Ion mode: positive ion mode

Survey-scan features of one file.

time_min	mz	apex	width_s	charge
15.57	422.364	8.9e1	10	-
15.57	434.363	7.8e1	8	-
15.57	437.381	7.1e1	6	-
15.57	461.374	7.1e1	4	-
15.57	409.351	5.2e1	9	-
15.57	351.264	4.5e1	7	-
15.57	453.782	4.4e1	9	-
15.57	455.345	4.2e1	6	-
15.58	632.591	1.4e2	6	-
15.58	626.551	9.7e1	12	-
15.58	637.623	7.4e1	6	-
15.58	286.909	5.2e1	16	-
15.58	429.310	5.1e1	6	-
15.58	158.969	4.7e1	7	-
15.58	696.602	4.5e1	6	-
15.59	465.410	1.2e2	13	-
15.59	485.372	8.7e1	6	-
15.59	654.584	8.3e1	9	-
15.59	583.573	7.9e1	8	-
15.59	738.675	3.4e1	3	-
15.59	638.648	8.1e1	5	-
15.59	670.596	8.0e1	2	-
15.59	412.384	6.2e1	6	-
15.59	790.572	5.4e1	6	-
15.59	669.580	5.0e1	5	-
15.59	378.312	3.5e1	6	-
15.60	531.459	1.1e2	3	-
15.60	513.413	7.9e1	6	-
15.60	472.479	5.9e1	20	-
15.60	677.657	5.4e1	13	-
15.60	652.539	4.0e1	4	-
15.61	612.529	1.2e2	5	-
15.61	619.586	8.5e1	3	-
15.61	631.582	7.6e1	7	-
15.61	692.690	6.0e1	4	-
15.61	702.675	5.5e1	12	-
15.61	659.614	4.5e1	2	-
15.61	273.166	3.6e1	6	-
15.62	605.568	1.3e2	6	-
15.62	658.620	8.9e1	14	-
15.62	448.383	8.1e1	5	-
15.62	663.644	6.1e1	3	-
15.62	428.420	5.4e1	2	-
15.62	113.968	4.3e1	17	-
15.63	464.414	1.5e2	37	-
15.63	603.548	1.1e2	6	-
15.63	462.395	1.0e2	8	-
15.63	514.524	8.5e1	7	-
15.63	451.395	8.5e1	9	-
15.63	421.344	8.5e1	6	-
15.63	623.610	8.3e1	7	-
15.63	499.395	6.4e1	6	-
15.63	397.331	6.3e1	3	-
15.63	245.885	4.9e1	7	-
15.63	395.335	4.2e1	11	-
15.63	302.897	4.0e1	23	-
15.64	633.608	8.5e1	4	-
15.64	437.372	8.3e1	11	-
15.64	747.554	4.7e1	5	-
15.64	406.334	4.5e1	6	-
15.64	727.512	4.0e1	5	-
15.64	385.347	3.8e1	3	-
15.64	336.292	3.7e1	7	-
15.64	339.348	3.6e1	7	-
15.64	483.458	1.5e2	13	-
15.64	662.629	1.2e2	6	-
15.64	621.605	9.6e1	5	-
15.64	670.603	8.5e1	5	-
15.64	527.422	8.3e1	12	-
15.64	514.425	8.0e1	9	-
15.64	357.258	7.1e1	14	-
15.64	427.393	5.3e1	3	-
15.64	291.255	5.1e1	17	-
15.64	313.909	3.6e1	5	-
15.65	452.414	1.6e2	4	-
15.65	553.536	1.6e2	10	-
15.65	438.393	1.5e2	3	-
15.65	481.452	1.4e2	2	-
15.65	527.528	1.1e2	22	-
15.65	366.315	8.6e1	6	-
15.65	425.371	7.6e1	7	-
15.65	597.485	7.0e1	5	-
15.65	515.417	6.9e1	7	-
15.65	651.637	6.4e1	3	-
15.65	703.535	6.1e1	5	-
15.65	655.569	5.8e1	6	-
15.65	407.329	5.6e1	3	-
15.65	444.447	4.5e1	4	-
15.65	291.249	3.8e1	8	-
15.66	475.400	8.7e1	7	-
15.66	637.628	7.5e1	4	-
15.66	692.652	6.6e1	4	-
15.66	700.643	6.0e1	5	-
15.66	704.681	5.5e1	2	-
15.66	760.572	3.7e1	7	-
15.67	567.553	1.5e2	26	-
15.67	593.573	1.2e2	12	-
15.67	674.637	9.0e1	31	-
15.67	429.318	6.3e1	8	-
15.67	541.432	6.2e1	10	-
15.67	420.350	6.0e1	8	-
15.67	313.237	4.4e1	6	-
15.67	639.534	4.3e1	6	-
15.68	533.481	1.4e2	4	-
15.68	479.431	1.2e2	20	-
15.68	463.394	1.1e2	10	-
15.68	557.462	1.0e2	15	-
15.68	401.284	9.6e1	12	-
15.68	664.656	8.7e1	4	-
15.68	426.395	7.6e1	6	-
15.68	384.347	7.4e1	16	-
15.68	241.885	3.8e1	5	-
15.69	630.578	1.4e2	19	-
15.69	487.383	1.0e2	8	-
15.69	488.405	9.8e1	4	-
15.69	649.629	8.9e1	3	-
15.69	435.356	8.5e1	4	-
15.69	501.399	7.7e1	7	-
15.69	284.916	7.4e1	6	-
15.69	443.330	7.2e1	13	-
15.69	641.551	6.6e1	5	-
15.69	471.462	6.1e1	6	-
15.69	245.880	5.9e1	9	-
15.69	431.324	4.8e1	7	-
15.69	934.633	4.3e1	6	-
15.69	355.292	3.8e1	6	-
15.69	672.490	3.8e1	6	-
15.69	375.271	3.5e1	6	-
15.70	598.520	1.6e2	14	-
15.70	338.338	1.5e2	14	1
15.70	516.443	1.4e2	44	-
15.70	587.519	1.3e2	11	-
15.70	642.563	1.3e2	4	-
15.70	477.411	1.1e2	17	-
15.70	141.962	1.0e2	32	-
15.70	415.297	5.7e1	7	-
15.70	639.651	5.7e1	11	-
15.70	573.493	1.5e2	7	-
15.70	650.643	1.2e2	10	-
15.70	517.434	1.1e2	3	-
15.70	596.490	7.8e1	5	-
15.70	669.282	7.6e1	5	-
15.70	611.623	6.1e1	4	-
15.70	428.412	5.9e1	6	-
15.70	680.607	5.6e1	3	-
15.70	392.311	4.8e1	9	-
15.70	663.438	4.6e1	5	-
15.70	457.453	4.4e1	18	-
15.70	413.382	4.2e1	6	-
15.71	421.350	9.4e1	10	-
15.71	597.600	9.1e1	9	-
15.71	474.398	8.7e1	22	-
15.71	678.662	8.6e1	12	-
15.71	629.558	8.3e1	5	-
15.71	442.433	7.7e1	7	-
15.71	406.330	5.0e1	3	-
15.71	754.615	3.4e1	2	-
15.71	494.809	3.4e1	8	-
15.72	591.551	1.6e2	26	-
15.72	527.533	9.9e1	7	-
15.72	422.370	8.4e1	7	-
15.72	434.361	8.1e1	8	-
15.72	353.284	5.3e1	12	-
15.72	687.647	4.0e1	6	-
15.72	341.277	4.0e1	6	-
15.72	381.316	3.9e1	4	-
15.73	612.534	1.4e2	8	-
15.73	585.498	1.0e2	16	-
15.73	528.548	9.2e1	4	-
15.73	485.480	7.8e1	26	-
15.73	627.557	7.7e1	5	-
15.73	412.386	5.5e1	4	-
15.73	349.275	5.3e1	7	-
15.73	696.630	5.0e1	6	-
15.73	714.668	4.9e1	7	-
15.74	542.443	1.5e2	12	-
15.74	454.428	1.5e2	4	-
15.74	529.433	1.4e2	4	-
15.74	642.582	1.1e2	3	-
15.74	664.646	1.1e2	6	-
15.74	676.646	1.1e2	18	-
15.74	487.378	1.0e2	8	-
15.74	617.563	1.0e2	20	-
15.74	401.279	9.4e1	3	-
15.74	408.357	8.2e1	58	-
15.74	368.312	4.4e1	7	-
15.75	603.556	1.3e2	6	-
15.75	674.644	9.9e1	6	-
15.75	460.374	7.4e1	8	-
15.75	569.466	6.4e1	14	-
15.75	469.346	6.1e1	5	-
15.75	703.522	5.9e1	4	-
15.75	694.699	3.6e1	4	-
15.75	483.461	1.4e2	16	-
15.75	559.489	1.3e2	7	-
15.75	596.601	1.3e2	3	-
15.75	527.526	1.2e2	25	-
15.75	513.518	9.8e1	3	-
15.75	223.990	7.6e1	29	-
15.75	659.505	6.8e1	3	-
15.75	645.605	6.7e1	5	-
15.75	673.618	5.9e1	10	-
15.75	680.690	5.4e1	6	-
15.75	398.364	4.5e1	5	-
15.75	717.555	4.2e1	4	-
15.75	730.562	4.1e1	4	-
15.76	605.567	1.5e2	6	-
15.76	488.408	1.2e2	6	-
15.76	447.357	1.1e2	14	-
15.76	595.584	1.1e2	18	-
15.76	690.652	8.9e1	11	-
15.76	583.484	6.9e1	7	-
15.76	692.682	6.9e1	6	-
15.76	443.336	6.7e1	5	-
15.76	726.640	6.5e1	4	-
15.76	397.340	6.0e1	14	-
15.76	671.582	6.0e1	4	-
15.77	652.657	9.0e1	6	-
15.77	515.420	8.9e1	6	-
15.77	688.654	8.3e1	20	-
15.77	663.635	8.3e1	8	-
15.77	500.515	7.6e1	5	-
15.77	434.367	7.4e1	10	-
15.77	555.449	6.0e1	4	-
15.77	747.546	5.7e1	13	-
15.78	672.627	9.0e1	8	-
15.78	556.566	7.5e1	6	-
15.78	380.322	7.4e1	15	-
15.78	716.539	5.9e1	5	-
15.78	398.216	4.4e1	2	-
15.78	367.307	4.1e1	3	-
15.79	932.609	1.6e2	15	1
15.79	438.388	1.6e2	9	-
15.79	497.477	1.5e2	18	-
15.79	477.404	1.2e2	5	-
15.79	435.363	1.1e2	12	-
15.79	638.640	1.0e2	7	-
15.79	469.443	9.8e1	9	-
15.79	461.374	8.8e1	13	-
15.79	419.332	6.4e1	13	-
15.79	704.681	6.4e1	6	-
15.79	696.617	5.9e1	3	-
15.79	920.707	5.4e1	3	-
15.79	354.189	4.8e1	5	-
15.79	471.472	4.5e1	4	-
15.80	519.461	1.6e2	70	-
15.80	470.461	1.6e2	24	-
15.80	601.530	1.3e2	13	-
15.80	411.360	1.0e2	19	-
15.80	613.529	9.7e1	15	-
15.80	243.888	8.8e1	6	-
15.80	682.593	8.2e1	4	-
15.80	457.342	6.9e1	8	-
15.80	616.451	6.9e1	9	-
15.80	570.586	6.7e1	9	-
15.80	790.556	6.6e1	5	-
15.80	354.289	6.0e1	5	-
15.80	458.354	5.6e1	14	-
15.80	432.345	4.7e1	5	-
15.80	406.926	1.4e2	8	-
15.80	660.620	1.4e2	6	-
15.80	462.400	1.1e2	24	-
15.80	670.590	1.1e2	11	-
15.80	182.966	1.1e2	9	-
15.80	487.388	1.0e2	5	-
15.80	421.344	1.0e2	8	-
15.80	391.292	9.2e1	14	-
15.80	746.548	9.0e1	12	-
15.80	542.555	8.7e1	13	-
15.80	141.000	8.0e1	5	-
15.80	704.520	4.8e1	10	-
15.80	341.276	4.6e1	6	-
15.80	414.403	4.3e1	7	-
15.81	505.446	1.4e2	77	-
15.81	465.408	1.3e2	12	-
15.81	545.474	1.2e2	14	-
15.81	619.579	1.2e2	14	-
15.81	410.922	1.0e2	8	-
15.81	475.393	1.0e2	41	-
15.81	448.376	9.9e1	4	-
15.81	637.622	9.1e1	5	-
15.81	501.400	8.8e1	5	-
15.81	513.415	8.4e1	7	-
15.81	409.351	7.2e1	17	-
15.81	291.251	7.0e1	15	-
15.81	716.687	6.9e1	7	-
15.81	365.285	6.0e1	14	-
15.81	644.473	5.1e1	6	-
15.81	744.543	4.3e1	5	-
15.81	351.274	4.1e1	4	-
15.82	587.529	1.2e2	7	-
15.82	631.581	1.0e2	10	-
15.82	501.410	8.4e1	8	-
15.82	442.425	7.6e1	4	-
15.82	712.630	7.5e1	5	-
15.82	407.332	6.1e1	52	-
15.82	431.329	5.3e1	4	-
15.82	282.275	5.0e1	6	-
15.82	497.379	4.2e1	5	-
15.82	703.662	3.9e1	4	-
15.83	502.425	1.3e2	23	-
15.83	467.422	1.3e2	24	-
15.83	489.413	9.4e1	3	-
15.83	582.471	6.5e1	3	-
15.83	483.360	5.9e1	4	-
15.83	584.613	5.1e1	4	-
15.84	642.559	1.5e2	6	-
15.84	477.410	1.3e2	16	-
15.84	555.552	1.2e2	11	-
15.84	517.440	1.2e2	8	-
15.84	459.356	1.0e2	4	-
15.84	682.616	6.3e1	3	-
15.84	428.411	5.2e1	6	-
15.84	387.270	3.5e1	5	-
15.85	396.336	1.4e2	45	-
15.85	702.529	1.3e2	26	-
15.85	609.599	1.2e2	19	-
15.85	672.616	1.0e2	3	-
15.85	422.365	9.7e1	14	-
15.85	514.424	9.1e1	7	-
15.85	486.394	7.3e1	3	-
15.85	471.356	6.9e1	10	-
15.85	663.446	4.9e1	8	-
15.85	791.579	4.7e1	5	-
15.85	661.477	4.2e1	3	-
15.86	644.595	1.5e2	19	-
15.86	660.629	1.3e2	4	-
15.86	543.447	1.2e2	13	-
15.86	456.445	9.5e1	15	1
15.86	688.659	9.5e1	16	-
15.86	647.611	9.4e1	26	-
15.86	499.388	8.7e1	7	-
15.86	273.168	5.9e1	21	-
15.86	245.884	4.4e1	10	-
15.86	410.353	1.5e2	24	-
15.86	601.521	1.4e2	9	-
15.86	476.412	1.4e2	16	-
15.86	423.351	1.3e2	20	-
15.86	491.427	1.2e2	40	-
15.86	674.634	1.1e2	8	-
15.86	638.639	1.0e2	4	-
15.86	684.600	9.1e1	6	-
15.86	433.347	9.0e1	36	-
15.86	446.352	8.2e1	9	-
15.86	678.671	7.9e1	6	-
15.86	716.551	6.8e1	4	-
15.86	553.390	6.1e1	6	-
15.86	351.267	5.0e1	10	-
15.86	920.689	5.0e1	7	-
15.86	402.288	4.3e1	12	-
15.86	724.662	4.0e1	5	-
15.87	605.572	1.5e2	3	-
15.87	481.445	1.4e2	17	-
15.87	640.570	1.3e2	12	-
15.87	597.494	9.2e1	13	-
15.87	437.375	9.1e1	7	-
15.87	637.630	9.1e1	9	-
15.87	425.375	8.4e1	10	-
15.87	243.887	8.3e1	19	-
15.87	675.626	8.0e1	9	-
15.87	434.361	7.8e1	8	-
15.87	442.429	7.3e1	3	-
15.87	744.569	6.2e1	9	-
15.87	431.341	4.9e1	5	-
15.87	286.911	3.7e1	4	-
15.88	493.447	1.5e2	79	-
15.88	595.577	1.3e2	4	-
15.88	633.596	1.1e2	19	-
15.88	462.394	1.1e2	4	-
15.88	690.664	9.0e1	14	-
15.88	635.620	8.2e1	2	-
15.88	666.670	7.7e1	13	-
15.88	500.505	7.3e1	11	-
15.88	338.337	6.8e1	3	-
15.88	611.622	6.7e1	7	-
15.88	652.547	6.2e1	15	-
15.88	699.598	6.2e1	5	-
15.88	556.578	6.2e1	6	-
15.88	471.462	5.9e1	10	-
15.88	368.316	5.0e1	4	-
15.88	406.344	3.7e1	3	-
15.89	607.580	1.4e2	38	-
15.89	455.423	9.0e1	7	-
15.89	661.618	7.0e1	6	-
15.89	706.704	6.2e1	4	-
15.89	429.312	5.9e1	3	-
15.90	424.368	1.5e2	58	-
15.90	662.631	1.3e2	3	-
15.90	450.397	1.3e2	21	-
15.90	436.377	1.2e2	13	-
15.90	670.585	1.1e2	9	-
15.90	613.525	9.7e1	4	-
15.90	379.303	9.4e1	6	-
15.90	366.315	9.2e1	13	-
15.90	627.543	8.0e1	3	-
15.90	533.376	7.2e1	4	-
15.90	365.288	6.4e1	10	-
15.90	458.361	5.1e1	4	-
15.90	921.690	4.2e1	9	-
15.90	732.560	4.2e1	4	-
